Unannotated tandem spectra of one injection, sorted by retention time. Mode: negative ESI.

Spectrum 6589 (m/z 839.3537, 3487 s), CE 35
```text
272.2068 (21)
460.4583 (100)
461.4517 (70)
489.5332 (10)
529.2642 (9)
532.0692 (56)
533.2245 (28)
566.2326 (18)
567.2575 (9)
652.4442 (13)
710.2307 (18)
721.3219 (8)
722.6751 (8)
744.3965 (9)
767.3113 (85)
768.5510 (59)
803.6588 (9)
821.4377 (49)
```

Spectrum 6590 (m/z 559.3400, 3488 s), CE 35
```text
463.1959 (7)
508.4028 (81)
509.5226 (100)
512.9001 (7)
520.8495 (7)
541.1718 (11)
```

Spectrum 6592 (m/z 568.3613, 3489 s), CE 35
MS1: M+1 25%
```text
508.3957 (100)
```

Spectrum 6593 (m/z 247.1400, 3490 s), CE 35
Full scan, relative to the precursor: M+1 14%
```text
229.1102 (100)
```

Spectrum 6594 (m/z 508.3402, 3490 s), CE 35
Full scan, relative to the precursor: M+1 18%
```text
283.3064 (100)
478.3163 (7)
```

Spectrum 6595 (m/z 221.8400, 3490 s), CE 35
```text
110.9296 (5)
165.0591 (8)
177.1229 (13)
178.1817 (8)
203.8001 (100)
204.8002 (8)
206.0359 (9)
```

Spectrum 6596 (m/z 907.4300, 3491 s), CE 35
```text
618.6263 (16)
626.3005 (16)
627.9117 (15)
639.1088 (33)
639.9960 (44)
733.1357 (13)
740.8648 (22)
794.9241 (12)
827.4365 (57)
860.7589 (31)
863.1907 (100)
864.4367 (48)
866.9969 (37)
```

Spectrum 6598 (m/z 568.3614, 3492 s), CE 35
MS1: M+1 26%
```text
508.3975 (100)
```

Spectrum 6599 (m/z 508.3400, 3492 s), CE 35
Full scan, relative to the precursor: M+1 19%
```text
283.3022 (100)
478.2299 (12)
```

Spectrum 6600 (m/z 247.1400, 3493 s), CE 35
```text
229.1450 (100)
```

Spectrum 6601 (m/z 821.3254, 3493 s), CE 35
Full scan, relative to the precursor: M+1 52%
```text
402.4338 (23)
474.6536 (9)
491.2675 (72)
580.6078 (12)
581.2110 (100)
611.3216 (16)
629.4076 (27)
723.9296 (20)
729.3245 (16)
732.8389 (11)
758.6547 (7)
760.8416 (27)
767.4209 (9)
775.9595 (7)
776.9746 (52)
789.1343 (50)
802.9113 (14)
803.9826 (8)
```

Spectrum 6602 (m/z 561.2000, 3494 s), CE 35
```text
508.3464 (100)
509.4288 (29)
510.5828 (7)
511.4617 (6)
514.9745 (5)
543.1653 (6)
```

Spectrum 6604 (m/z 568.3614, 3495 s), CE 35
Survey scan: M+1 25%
```text
508.3876 (100)
```

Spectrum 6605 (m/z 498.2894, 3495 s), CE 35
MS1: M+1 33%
```text
354.8066 (17)
372.3712 (58)
373.1221 (15)
383.8191 (13)
386.3254 (18)
396.4209 (37)
398.3608 (26)
413.2501 (14)
414.4473 (55)
416.2917 (26)
426.3304 (12)
432.3614 (89)
434.5118 (35)
452.1266 (49)
453.9316 (14)
462.3525 (74)
480.2436 (100)
481.0392 (42)
```

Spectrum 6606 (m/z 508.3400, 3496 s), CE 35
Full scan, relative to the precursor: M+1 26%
```text
283.3128 (100)
434.3526 (5)
464.2228 (7)
478.2648 (32)
490.3524 (4)
```

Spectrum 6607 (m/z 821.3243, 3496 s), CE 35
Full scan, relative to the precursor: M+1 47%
```text
491.3160 (69)
506.3091 (6)
537.7784 (8)
570.1903 (10)
581.2453 (100)
665.2725 (7)
725.6165 (11)
731.3057 (9)
753.1522 (9)
758.9996 (7)
774.8077 (6)
776.9957 (35)
777.8273 (16)
785.2043 (11)
785.9748 (9)
789.5034 (7)
797.8459 (5)
803.3907 (28)
```

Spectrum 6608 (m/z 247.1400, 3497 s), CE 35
```text
229.1008 (100)
```

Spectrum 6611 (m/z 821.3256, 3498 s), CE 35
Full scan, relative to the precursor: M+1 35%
```text
449.1198 (5)
491.4365 (18)
537.4239 (9)
573.0502 (8)
581.2477 (100)
618.2125 (12)
638.3495 (19)
651.1874 (5)
684.7880 (25)
753.4755 (17)
757.7259 (13)
768.5490 (9)
771.5615 (5)
775.0274 (16)
776.6285 (38)
777.3505 (46)
784.7195 (19)
805.1679 (7)
```

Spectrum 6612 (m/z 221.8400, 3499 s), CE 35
```text
95.0113 (30)
121.0138 (21)
125.0085 (10)
130.9788 (31)
135.1766 (25)
144.0768 (31)
159.0603 (17)
163.0935 (62)
177.0367 (82)
177.9540 (25)
179.0137 (47)
179.9096 (15)
182.9379 (16)
183.9114 (13)
185.0898 (12)
202.1041 (20)
204.9782 (100)
207.0033 (25)
```

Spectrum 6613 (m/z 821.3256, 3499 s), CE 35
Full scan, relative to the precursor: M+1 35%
```text
274.9219 (34)
285.2516 (12)
491.1134 (51)
492.2822 (56)
529.7884 (22)
562.2217 (35)
581.2870 (24)
582.1923 (100)
637.9468 (13)
685.3351 (15)
724.9003 (18)
764.7527 (20)
768.2025 (17)
769.3756 (18)
777.4604 (91)
778.2641 (64)
779.6127 (47)
790.2957 (15)
```

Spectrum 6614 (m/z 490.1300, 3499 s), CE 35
```text
452.1413 (6)
454.2087 (100)
```

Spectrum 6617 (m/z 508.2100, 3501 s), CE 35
```text
283.3409 (100)
434.3637 (13)
464.2870 (10)
478.3314 (70)
490.1691 (5)
```

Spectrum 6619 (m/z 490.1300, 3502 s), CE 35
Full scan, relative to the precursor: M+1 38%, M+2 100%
```text
443.7490 (6)
454.2403 (100)
472.2691 (7)
```

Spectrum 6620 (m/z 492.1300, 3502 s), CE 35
```text
285.0569 (4)
297.0538 (6)
311.2262 (7)
420.2395 (5)
445.2981 (9)
448.3383 (64)
454.1945 (57)
455.2670 (20)
456.2554 (100)
474.3219 (10)
475.2946 (6)
```

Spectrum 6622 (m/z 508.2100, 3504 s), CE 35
```text
283.2779 (100)
434.2552 (8)
464.2431 (5)
472.1310 (4)
478.2355 (61)
```

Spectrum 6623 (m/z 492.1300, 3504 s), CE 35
```text
345.1674 (4)
445.3852 (4)
446.5327 (5)
448.2839 (77)
454.2637 (49)
455.4730 (11)
456.2972 (100)
457.1449 (4)
474.1848 (5)
```

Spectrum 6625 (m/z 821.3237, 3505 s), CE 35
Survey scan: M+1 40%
```text
490.6552 (15)
491.2918 (22)
526.2987 (13)
536.1075 (11)
581.4757 (17)
582.4344 (29)
627.6450 (14)
648.3903 (50)
683.1085 (30)
698.7212 (48)
723.1750 (23)
726.3350 (17)
751.9438 (12)
777.2678 (100)
778.4318 (100)
780.9476 (12)
791.5013 (51)
804.2590 (67)
```

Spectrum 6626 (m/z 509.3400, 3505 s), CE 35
```text
281.3134 (29)
283.2877 (100)
391.3423 (4)
433.2026 (4)
435.2622 (15)
447.4314 (5)
463.1287 (14)
465.2551 (24)
466.1269 (7)
471.0579 (5)
471.9224 (4)
478.3630 (8)
479.3269 (47)
480.9601 (4)
491.1948 (7)
```

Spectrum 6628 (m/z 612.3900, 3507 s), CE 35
```text
427.3638 (5)
508.4150 (100)
565.8898 (8)
567.9039 (5)
576.0872 (6)
594.8154 (14)
```

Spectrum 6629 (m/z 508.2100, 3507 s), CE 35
```text
311.2704 (11)
434.2933 (12)
464.1921 (13)
470.0772 (5)
472.3733 (6)
478.2397 (100)
490.0733 (11)
```

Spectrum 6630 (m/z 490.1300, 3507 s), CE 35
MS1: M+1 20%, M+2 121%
```text
444.0933 (8)
452.3148 (8)
454.2522 (100)
```

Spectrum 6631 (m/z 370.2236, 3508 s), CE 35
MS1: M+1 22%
```text
277.2005 (10)
295.3024 (100)
308.3167 (9)
313.2428 (7)
326.3099 (13)
334.1661 (4)
352.2758 (49)
352.9423 (7)
355.2131 (5)
```

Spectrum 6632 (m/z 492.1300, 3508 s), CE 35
```text
331.0745 (5)
445.2392 (11)
446.1350 (9)
448.2177 (70)
454.1535 (45)
455.1148 (10)
456.2100 (100)
457.1776 (8)
462.3509 (6)
474.3482 (7)
477.3636 (6)
478.3396 (5)
```

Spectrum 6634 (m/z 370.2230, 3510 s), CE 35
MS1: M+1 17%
```text
233.2360 (15)
277.3088 (11)
290.3312 (5)
295.2253 (100)
308.3653 (6)
313.2184 (4)
326.3094 (14)
334.0787 (11)
352.2364 (71)
355.1815 (5)
```

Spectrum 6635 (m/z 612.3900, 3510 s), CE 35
```text
450.1818 (8)
462.3995 (5)
500.3613 (7)
508.4611 (100)
552.2538 (9)
565.9884 (14)
576.2671 (9)
594.1228 (10)
597.1938 (5)
```

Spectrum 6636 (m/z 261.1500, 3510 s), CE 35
```text
217.0334 (5)
243.1277 (100)
```

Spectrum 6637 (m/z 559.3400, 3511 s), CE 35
```text
471.3514 (4)
508.3802 (54)
509.5261 (100)
513.2348 (4)
521.2568 (5)
522.9400 (5)
539.2278 (4)
```

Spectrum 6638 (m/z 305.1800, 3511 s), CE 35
```text
208.9796 (12)
227.1926 (10)
243.1168 (9)
261.1723 (6)
269.1934 (15)
271.1677 (6)
287.1811 (100)
```

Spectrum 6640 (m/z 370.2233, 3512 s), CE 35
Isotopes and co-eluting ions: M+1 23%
```text
233.2303 (13)
277.1798 (14)
290.0588 (7)
295.2523 (100)
308.3118 (6)
313.3124 (5)
326.3474 (15)
333.9751 (8)
352.3185 (57)
355.1231 (5)
```

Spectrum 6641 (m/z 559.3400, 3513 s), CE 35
```text
508.3802 (79)
509.4561 (100)
512.8068 (4)
515.3628 (8)
541.3480 (9)
```

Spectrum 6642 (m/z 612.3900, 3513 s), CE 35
```text
508.4232 (100)
513.3101 (6)
528.1710 (5)
566.0059 (8)
569.5032 (7)
575.9911 (9)
576.6298 (4)
593.6672 (6)
595.0467 (11)
```

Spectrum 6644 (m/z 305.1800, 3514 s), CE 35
```text
208.9991 (11)
227.1617 (14)
243.1184 (20)
261.0067 (6)
269.2874 (15)
287.2079 (100)
```

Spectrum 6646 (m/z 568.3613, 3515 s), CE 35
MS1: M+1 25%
```text
508.3734 (100)
```

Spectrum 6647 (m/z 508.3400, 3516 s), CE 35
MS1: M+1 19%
```text
283.3057 (100)
311.3514 (6)
432.4024 (5)
434.1128 (6)
464.1627 (9)
478.2427 (36)
```

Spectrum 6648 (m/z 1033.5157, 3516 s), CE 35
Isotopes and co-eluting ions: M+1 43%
```text
523.3038 (50)
529.3658 (42)
690.1461 (11)
741.6441 (25)
760.2534 (28)
790.3424 (51)
925.3018 (24)
959.3590 (13)
989.5156 (58)
1001.5144 (61)
1015.1943 (100)
1016.1296 (55)
1021.7782 (21)
```

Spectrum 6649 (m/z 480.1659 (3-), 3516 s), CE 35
```text
271.1223 (8)
285.4938 (5)
286.1825 (100)
356.0605 (9)
391.2744 (7)
436.1399 (6)
444.0890 (7)
```

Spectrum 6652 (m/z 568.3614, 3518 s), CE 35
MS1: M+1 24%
```text
508.3857 (100)
```

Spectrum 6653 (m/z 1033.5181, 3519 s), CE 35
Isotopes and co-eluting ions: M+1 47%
```text
416.9967 (7)
499.4205 (16)
904.8462 (26)
936.0789 (20)
974.1702 (10)
974.9607 (54)
994.9272 (10)
997.3069 (33)
1015.4005 (100)
```

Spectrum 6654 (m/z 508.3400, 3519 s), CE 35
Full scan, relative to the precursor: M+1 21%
```text
283.3079 (100)
434.2635 (6)
464.2162 (15)
472.1697 (5)
478.2121 (22)
```

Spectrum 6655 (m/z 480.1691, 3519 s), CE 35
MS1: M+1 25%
```text
286.0761 (100)
356.2286 (9)
436.3512 (5)
```

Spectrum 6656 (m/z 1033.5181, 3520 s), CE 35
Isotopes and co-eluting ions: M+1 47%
```text
707.2205 (100)
828.1372 (17)
862.5385 (38)
902.3749 (38)
```

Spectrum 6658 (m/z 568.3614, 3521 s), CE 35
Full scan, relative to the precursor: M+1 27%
```text
508.3525 (100)
```

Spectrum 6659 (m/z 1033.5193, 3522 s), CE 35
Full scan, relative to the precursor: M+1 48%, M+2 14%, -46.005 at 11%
```text
477.2157 (55)
804.3862 (68)
994.8652 (100)
```

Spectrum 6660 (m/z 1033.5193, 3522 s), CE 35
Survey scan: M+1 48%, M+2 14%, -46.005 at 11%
```text
657.0269 (74)
1003.5503 (52)
1012.2344 (97)
1016.5543 (100)
1033.5156 (62)
```

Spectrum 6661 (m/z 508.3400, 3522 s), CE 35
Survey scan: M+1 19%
```text
311.2964 (33)
325.2843 (29)
374.1902 (21)
375.0431 (13)
393.3505 (9)
421.4655 (42)
446.0073 (14)
448.2581 (12)
464.4819 (35)
472.1205 (100)
478.5207 (47)
```

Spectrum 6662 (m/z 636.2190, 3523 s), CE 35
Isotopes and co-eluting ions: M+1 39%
```text
462.3702 (30)
502.4721 (4)
518.2104 (16)
530.3690 (14)
574.3393 (100)
576.2154 (14)
590.1155 (4)
600.1464 (55)
618.2044 (29)
```

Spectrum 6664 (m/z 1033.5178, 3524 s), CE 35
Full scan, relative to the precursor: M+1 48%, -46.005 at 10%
```text
444.0774 (40)
751.0241 (30)
850.7557 (70)
943.3059 (73)
975.9207 (16)
990.1458 (100)
```

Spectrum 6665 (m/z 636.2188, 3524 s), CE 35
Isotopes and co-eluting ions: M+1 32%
```text
460.2724 (10)
462.2161 (46)
502.3540 (5)
512.2504 (7)
518.2081 (31)
530.4116 (19)
546.3144 (7)
556.1422 (9)
574.3214 (100)
576.2490 (10)
588.2746 (5)
592.1624 (8)
600.2762 (64)
618.0905 (50)
```

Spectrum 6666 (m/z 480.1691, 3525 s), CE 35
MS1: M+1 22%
```text
286.1747 (100)
356.2829 (5)
408.2689 (7)
462.3146 (6)
```

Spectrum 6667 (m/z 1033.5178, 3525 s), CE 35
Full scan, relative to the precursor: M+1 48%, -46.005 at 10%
```text
626.3867 (49)
667.1646 (100)
739.3440 (17)
885.8483 (79)
939.2726 (36)
968.6802 (16)
972.2555 (12)
999.2715 (52)
1004.8479 (81)
1017.9686 (17)
```

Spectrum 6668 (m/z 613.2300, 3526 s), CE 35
```text
285.3367 (6)
287.0869 (6)
315.0042 (5)
450.0910 (5)
459.0682 (5)
476.3192 (7)
486.2800 (7)
489.1423 (7)
503.4279 (20)
508.3920 (98)
509.3992 (17)
521.3399 (10)
523.4805 (14)
526.9466 (4)
528.3102 (15)
567.4344 (9)
569.3498 (100)
576.8967 (6)
```

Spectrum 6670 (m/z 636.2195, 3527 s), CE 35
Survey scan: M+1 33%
```text
460.2208 (6)
462.2612 (36)
474.3012 (7)
518.2469 (15)
530.2678 (11)
546.1341 (5)
574.3193 (100)
576.1843 (22)
592.2628 (11)
600.2172 (43)
618.3039 (24)
```

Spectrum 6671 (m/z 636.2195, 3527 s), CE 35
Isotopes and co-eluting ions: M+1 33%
```text
460.9852 (14)
462.4175 (23)
463.2271 (17)
519.1501 (22)
531.2972 (17)
537.3522 (12)
557.6823 (8)
558.9951 (9)
574.3679 (28)
575.4196 (91)
577.2509 (27)
589.7842 (8)
591.1577 (25)
593.0519 (30)
601.1818 (100)
605.2544 (18)
618.4239 (30)
619.1839 (21)
```

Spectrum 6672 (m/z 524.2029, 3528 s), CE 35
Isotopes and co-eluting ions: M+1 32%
```text
346.1719 (100)
347.1547 (25)
437.2896 (51)
448.2450 (15)
456.2308 (6)
464.5081 (13)
480.2423 (12)
486.3360 (5)
488.5742 (7)
492.3033 (97)
506.5349 (5)
```

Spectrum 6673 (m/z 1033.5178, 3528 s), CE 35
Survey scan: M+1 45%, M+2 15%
```text
850.5901 (100)
858.9320 (29)
878.1010 (19)
951.9065 (16)
1001.2623 (20)
1016.6597 (7)
```

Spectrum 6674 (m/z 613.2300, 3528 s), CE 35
```text
271.1322 (4)
347.2710 (4)
371.2800 (5)
456.1628 (6)
486.3469 (5)
508.4532 (100)
509.5208 (14)
523.2441 (4)
528.3023 (14)
551.2714 (7)
567.1181 (7)
569.3531 (65)
576.8251 (5)
577.5765 (8)
595.2255 (10)
```

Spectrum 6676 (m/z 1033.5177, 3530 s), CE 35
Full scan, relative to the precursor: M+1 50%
```text
345.2487 (45)
689.0852 (19)
839.1219 (92)
918.9349 (54)
936.4738 (33)
944.8768 (100)
975.6439 (32)
998.9807 (23)
1003.5632 (35)
1017.7417 (13)
```

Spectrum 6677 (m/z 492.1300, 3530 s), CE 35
```text
329.2828 (5)
430.0291 (4)
445.9930 (20)
448.3548 (25)
454.2653 (47)
455.5242 (29)
456.3644 (100)
474.2997 (5)
```

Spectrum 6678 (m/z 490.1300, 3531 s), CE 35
```text
443.4524 (4)
454.2819 (100)
455.2950 (4)
```

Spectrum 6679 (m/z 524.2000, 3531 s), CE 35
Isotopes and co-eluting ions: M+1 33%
```text
346.1107 (100)
347.2330 (25)
437.3641 (45)
448.2941 (12)
464.4540 (19)
477.9813 (5)
480.2363 (11)
486.2103 (6)
488.2905 (8)
492.2733 (78)
505.6533 (6)
506.4643 (4)
```

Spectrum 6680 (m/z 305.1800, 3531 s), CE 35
```text
208.9057 (7)
227.2419 (9)
243.2034 (12)
269.2785 (10)
287.1434 (100)
```

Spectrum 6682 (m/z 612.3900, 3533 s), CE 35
```text
291.2753 (5)
489.5248 (5)
508.3814 (100)
528.3726 (7)
574.9765 (5)
576.0341 (7)
594.0318 (4)
598.5491 (7)
```

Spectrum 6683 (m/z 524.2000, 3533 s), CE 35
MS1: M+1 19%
```text
258.3058 (4)
346.1506 (100)
347.1881 (22)
436.1221 (5)
437.2576 (47)
448.2940 (17)
464.3811 (8)
473.1248 (4)
480.2963 (19)
486.3318 (4)
492.2444 (66)
497.6663 (4)
506.0084 (7)
```

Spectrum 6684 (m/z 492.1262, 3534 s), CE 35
```text
448.3305 (37)
454.1999 (35)
455.2466 (20)
456.2367 (100)
464.2920 (6)
```

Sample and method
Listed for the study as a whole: food metagenome, blank sample
Instrument: LTQ-FT (Thermo Fisher Scientific)
Run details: food: Pork sausage Vienna; organism: food metagenome
Title: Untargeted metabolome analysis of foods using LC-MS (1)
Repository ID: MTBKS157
